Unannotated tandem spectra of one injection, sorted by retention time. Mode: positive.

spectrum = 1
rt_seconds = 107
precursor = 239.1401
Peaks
89.058 = 999
133.087 = 778
133.118 = 319
151.092 = 171
177.110 = 157
182.032 = 192

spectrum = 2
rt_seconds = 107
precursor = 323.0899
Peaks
100.991 = 108
189.043 = 184
206.888 = 91
207.052 = 74
221.063 = 97
233.071 = 199
234.078 = 89
251.076 = 207
276.787 = 36
277.098 = 999
295.109 = 170

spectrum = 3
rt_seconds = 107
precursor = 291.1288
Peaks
144.075 = 556
203.110 = 762
205.188 = 999
233.121 = 185
238.859 = 567
269.922 = 742
271.917 = 886
287.049 = 659

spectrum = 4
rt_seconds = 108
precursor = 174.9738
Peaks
106.991 = 395
114.091 = 558
153.047 = 999
156.971 = 852

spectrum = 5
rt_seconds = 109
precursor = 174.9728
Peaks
124.973 = 214
150.052 = 38
156.978 = 101
174.976 = 999

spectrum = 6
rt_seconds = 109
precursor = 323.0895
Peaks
207.063 = 209
223.918 = 165
233.069 = 132
251.083 = 380
275.090 = 94
277.091 = 999
278.102 = 197
278.186 = 114
295.214 = 168
308.923 = 99
321.287 = 86

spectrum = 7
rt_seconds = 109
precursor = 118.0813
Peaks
116.961 = 78
118.035 = 130
118.086 = 999
118.176 = 19

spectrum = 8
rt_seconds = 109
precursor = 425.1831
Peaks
90.870 = 66
161.057 = 405
244.275 = 66
250.081 = 197
285.060 = 262
287.206 = 66
291.083 = 999
293.105 = 204
301.087 = 142
312.840 = 332
386.871 = 368
398.876 = 69
405.328 = 295
406.847 = 179
423.441 = 109

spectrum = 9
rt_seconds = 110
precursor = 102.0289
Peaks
84.057 = 239
88.026 = 680
97.026 = 999

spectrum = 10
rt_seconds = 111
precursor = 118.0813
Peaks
118.086 = 999

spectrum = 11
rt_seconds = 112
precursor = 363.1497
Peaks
112.117 = 176
187.094 = 871
222.189 = 176
244.868 = 666
263.854 = 999
343.900 = 842

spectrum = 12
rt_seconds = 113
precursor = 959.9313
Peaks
86.988 = 218
340.949 = 919
342.892 = 574
383.091 = 965
448.973 = 758
569.820 = 609
601.143 = 574
642.878 = 965
770.525 = 804
774.640 = 873
779.544 = 770
797.307 = 792
812.202 = 770
825.974 = 999
957.984 = 551

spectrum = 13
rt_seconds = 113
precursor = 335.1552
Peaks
196.783 = 564
232.930 = 713
243.104 = 703
312.929 = 999
319.277 = 342
333.123 = 185

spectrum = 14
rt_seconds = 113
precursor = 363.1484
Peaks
232.936 = 384
282.239 = 198
297.032 = 999
335.248 = 823
359.247 = 483

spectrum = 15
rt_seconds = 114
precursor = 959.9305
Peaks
227.929 = 695
291.084 = 478
317.068 = 513
319.013 = 487
367.417 = 165
380.054 = 156
432.894 = 391
558.867 = 591
579.704 = 443
590.145 = 791
626.707 = 999
635.839 = 321
698.962 = 104
793.879 = 269
813.099 = 834
921.966 = 548

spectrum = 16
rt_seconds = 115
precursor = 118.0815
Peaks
93.034 = 95
104.522 = 27
106.495 = 166
118.085 = 999

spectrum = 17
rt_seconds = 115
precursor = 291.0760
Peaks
111.008 = 233
123.045 = 248
138.066 = 336
139.038 = 999
140.043 = 475
147.038 = 133
165.049 = 176
176.996 = 33
181.040 = 218
186.062 = 300
207.062 = 530
208.061 = 94
212.924 = 412
222.114 = 54
226.992 = 160
236.910 = 133
250.081 = 318
254.034 = 151
289.216 = 209

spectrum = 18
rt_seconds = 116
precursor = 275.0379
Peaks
194.081 = 999
195.086 = 395
211.078 = 61
226.080 = 497
227.080 = 266
229.012 = 177
229.972 = 185
234.940 = 290
234.959 = 205
247.076 = 183
247.108 = 157
254.063 = 188
255.914 = 118
268.095 = 48
272.965 = 74
273.130 = 175
273.158 = 177

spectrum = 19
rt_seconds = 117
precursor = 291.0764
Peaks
119.047 = 140
123.042 = 775
124.046 = 210
139.038 = 999
140.041 = 152
147.041 = 436
161.053 = 165
165.056 = 426
166.056 = 146
179.071 = 208
207.061 = 224
208.064 = 51
213.043 = 165
233.855 = 173
272.943 = 202
282.912 = 193

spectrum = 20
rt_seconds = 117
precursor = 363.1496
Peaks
89.057 = 999
97.037 = 161
199.063 = 544
226.951 = 678
244.152 = 749
284.874 = 526
290.958 = 687
322.829 = 161
329.896 = 963
333.039 = 535
359.987 = 232
361.378 = 205
361.417 = 705

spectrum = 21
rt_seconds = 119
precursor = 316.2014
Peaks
115.074 = 390
122.947 = 92
170.112 = 482
176.087 = 779
176.110 = 369
199.922 = 92
206.878 = 369
216.121 = 999
218.129 = 431
270.773 = 92
296.183 = 354
297.029 = 277
297.278 = 190
298.198 = 354
314.019 = 379

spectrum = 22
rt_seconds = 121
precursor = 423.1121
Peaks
123.041 = 93
139.037 = 231
140.041 = 38
163.034 = 141
190.818 = 40
195.065 = 74
207.063 = 69
222.030 = 82
257.980 = 108
290.821 = 34
291.086 = 999
292.087 = 182
327.087 = 81
333.033 = 44
352.428 = 147
365.046 = 55
378.207 = 64
387.902 = 53
395.357 = 78
415.102 = 57

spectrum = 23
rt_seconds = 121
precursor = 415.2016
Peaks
97.027 = 471
99.048 = 185
113.059 = 180
125.056 = 421
127.038 = 153
141.056 = 188
142.059 = 185
153.055 = 799
171.071 = 280
185.080 = 839
197.077 = 188
215.090 = 986
216.076 = 150
216.103 = 310
230.106 = 328
259.118 = 413
260.116 = 165
273.155 = 258
275.047 = 163
277.124 = 165
279.141 = 183
291.089 = 150
299.093 = 260
330.875 = 175
383.191 = 999
383.255 = 163
389.887 = 150
413.201 = 168

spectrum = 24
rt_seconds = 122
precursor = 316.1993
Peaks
133.081 = 676
159.065 = 676
176.095 = 542
179.019 = 162
216.119 = 799
218.943 = 333
221.879 = 704
232.197 = 171
247.093 = 771
248.947 = 856
256.878 = 618
266.900 = 999
277.780 = 523
287.042 = 381
289.111 = 628
298.297 = 171
298.885 = 295
299.076 = 742
302.932 = 732

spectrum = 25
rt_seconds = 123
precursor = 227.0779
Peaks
90.972 = 304
95.024 = 356
95.085 = 395
101.060 = 200
116.001 = 369
132.037 = 52
135.113 = 330
139.039 = 999
145.019 = 334
147.094 = 456
150.054 = 478
161.016 = 300
165.044 = 517
179.004 = 638
182.041 = 452
185.966 = 243
186.938 = 365
197.006 = 169
205.039 = 382
207.047 = 243
211.070 = 868
215.029 = 500
220.993 = 569

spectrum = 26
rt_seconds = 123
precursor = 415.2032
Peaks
97.030 = 616
129.062 = 225
136.082 = 238
141.052 = 182
141.066 = 283
153.053 = 764
171.062 = 362
180.006 = 193
185.080 = 756
195.126 = 174
215.090 = 878
229.109 = 198
230.104 = 288
251.114 = 248
259.118 = 830
274.138 = 233
274.900 = 193
277.132 = 462
279.860 = 214
321.160 = 262
365.043 = 222
371.855 = 293
383.193 = 999
384.188 = 491
389.902 = 193
394.051 = 211
396.875 = 418
413.266 = 270

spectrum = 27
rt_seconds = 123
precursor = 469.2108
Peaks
127.029 = 299
191.071 = 181
229.069 = 243
246.849 = 62
287.127 = 145
309.116 = 260
331.211 = 316
350.884 = 256
369.891 = 325
376.868 = 269
407.083 = 168
407.199 = 260
420.876 = 46
427.072 = 115
430.856 = 141
440.042 = 250
451.183 = 299
467.181 = 707
467.217 = 999

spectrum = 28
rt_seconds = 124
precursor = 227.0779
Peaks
100.987 = 808
101.026 = 698
115.036 = 392
129.035 = 276
139.036 = 904
150.031 = 407
151.042 = 859
161.013 = 452
162.996 = 316
163.022 = 422
163.046 = 487
173.007 = 417
174.025 = 507
175.004 = 311
183.024 = 552
189.038 = 326
191.004 = 502
192.033 = 999
196.060 = 266
197.010 = 607
201.042 = 266
202.064 = 432
207.981 = 321
208.000 = 427
210.008 = 311
211.080 = 402
215.035 = 321
216.031 = 437

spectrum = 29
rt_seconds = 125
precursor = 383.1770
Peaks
102.099 = 225
127.043 = 176
129.060 = 166
131.067 = 102
141.046 = 264
171.064 = 553
181.021 = 172
185.081 = 234
186.087 = 227
187.094 = 132
195.123 = 121
215.092 = 999
216.107 = 119
217.111 = 210
227.091 = 213
229.109 = 142
233.103 = 174
234.100 = 147
241.109 = 104
259.122 = 389
260.959 = 149
274.082 = 145
277.131 = 123
290.891 = 140
313.204 = 134
323.856 = 196
339.231 = 128
381.378 = 123

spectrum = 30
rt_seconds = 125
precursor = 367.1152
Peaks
100.986 = 58
138.025 = 54
139.033 = 67
178.050 = 53
207.051 = 54
233.071 = 187
251.086 = 240
259.097 = 78
277.092 = 119
321.122 = 999
322.124 = 148
323.133 = 47
323.199 = 58
323.907 = 33
365.106 = 56

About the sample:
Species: Homo sapiens
Instrument: maXis
Preparation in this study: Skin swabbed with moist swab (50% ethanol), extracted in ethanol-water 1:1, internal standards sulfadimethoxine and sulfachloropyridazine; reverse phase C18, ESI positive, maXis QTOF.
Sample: clinical group: healthy; material: facial skin swab; extract: ethanol-water 1:1; method: C18 reverse phase, ESI positive, maXis
Dataset: Shiseido skin samples
Keywords: skin, beauty products
MassIVE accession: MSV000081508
